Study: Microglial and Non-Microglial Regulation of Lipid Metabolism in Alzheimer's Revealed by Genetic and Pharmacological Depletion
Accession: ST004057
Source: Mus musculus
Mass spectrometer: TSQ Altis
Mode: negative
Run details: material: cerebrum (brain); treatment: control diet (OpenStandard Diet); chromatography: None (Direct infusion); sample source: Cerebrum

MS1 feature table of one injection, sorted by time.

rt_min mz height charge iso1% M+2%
0.36 613.4 8.6e4 - - -
0.36 607.2 8.4e4 - - -
0.36 661.0 8.4e4 - - -
0.36 902.8 6.0e4 - - -
0.36 905.0 5.8e4 - - -
0.36 942.3 5.6e4 - - -
0.37 821.2 1.1e5 - - -
0.37 851.8 8.9e4 - - -
0.37 510.3 8.8e4 - - -
0.37 941.6 6.6e4 - - -
0.37 898.2 5.8e4 - - -
0.37 915.1 5.4e4 - - -
0.37 987.3 3.8e4 - - -
0.38 739.6 1.1e5 - - -
0.38 781.3 1.0e5 - - -
0.38 592.8 9.5e4 - - -
0.38 827.8 8.7e4 - - -
0.38 826.9 8.3e4 - - -
0.38 608.3 7.0e4 - - -
0.38 639.8 6.9e4 - - -
0.38 966.0 6.8e4 - - -
0.38 967.6 6.1e4 - - -
0.38 932.6 5.9e4 - - -
0.38 793.2 1.3e5 - - -
0.38 738.7 1.2e5 - - -
0.38 893.5 9.9e4 - - -
0.38 667.7 9.4e4 - - -
0.38 644.0 8.5e4 - - -
0.38 657.1 8.3e4 - - -
0.38 647.6 7.8e4 - - -
0.38 633.2 6.8e4 - - -
0.38 921.3 6.4e4 - - -
0.38 955.1 6.4e4 - - -
0.38 605.1 5.7e4 - - -
0.39 707.9 1.2e5 - - -
0.39 843.7 1.1e5 - - -
0.39 631.4 1.1e5 - - -
0.39 677.4 9.0e4 - - -
0.39 909.5 7.8e4 - - -
0.39 924.9 5.2e4 - - -
0.39 934.4 4.7e4 - - -
0.39 928.0 3.8e4 - - -
0.40 606.7 8.7e4 - - -
0.40 595.4 5.7e4 - - -
0.41 974.5 9.9e4 - - -
0.41 505.6 9.4e4 - - -
0.41 741.4 9.0e4 - - -
0.41 681.1 8.3e4 - - -
0.41 929.2 6.9e4 - - -
0.41 917.7 6.0e4 - - -
0.42 782.2 1.4e5 - - -
0.42 549.4 1.0e5 - - -
0.42 982.5 9.0e4 - - -
0.42 800.3 8.6e4 - - -
0.43 727.8 9.9e4 - - -
0.43 697.5 9.6e4 - - -
0.43 877.1 9.0e4 - - -
0.43 611.4 8.7e4 - - -
0.43 907.0 8.0e4 - - -
0.43 855.8 7.7e4 - - -
0.43 925.4 5.2e4 - - -
0.43 924.1 5.2e4 - - -
0.43 857.9 1.2e5 - - -
0.43 721.4 1.2e5 - - -
0.43 624.4 1.1e5 - - -
0.43 799.3 1.0e5 - - -
0.43 672.7 1.0e5 - - -
0.43 947.8 7.6e4 - - -
0.43 594.9 7.5e4 - - -
0.43 913.4 5.3e4 - - -
0.44 935.5 2.3e5 1 92 -
0.44 934.7 2.0e5 - - -
0.44 929.6 1.4e5 - - -
0.44 933.5 1.3e5 - - -
0.44 956.7 1.0e5 - - -
0.44 954.8 1.0e5 - - -
0.44 633.6 9.2e4 - - -
0.44 958.8 8.4e4 - - -
0.44 619.9 8.4e4 - - -
0.44 931.1 7.7e4 1 84 -
0.44 590.3 5.8e4 - - -
0.44 914.7 5.3e4 - - -
0.45 883.4 1.6e5 - - -
0.45 867.9 7.2e4 - - -
0.45 981.4 7.1e4 - - -
0.46 617.4 8.3e4 - - -
0.46 704.0 5.3e4 - - -
0.47 655.1 1.2e5 - - -
0.47 624.7 1.1e5 - - -
0.48 966.1 7.6e4 - - -
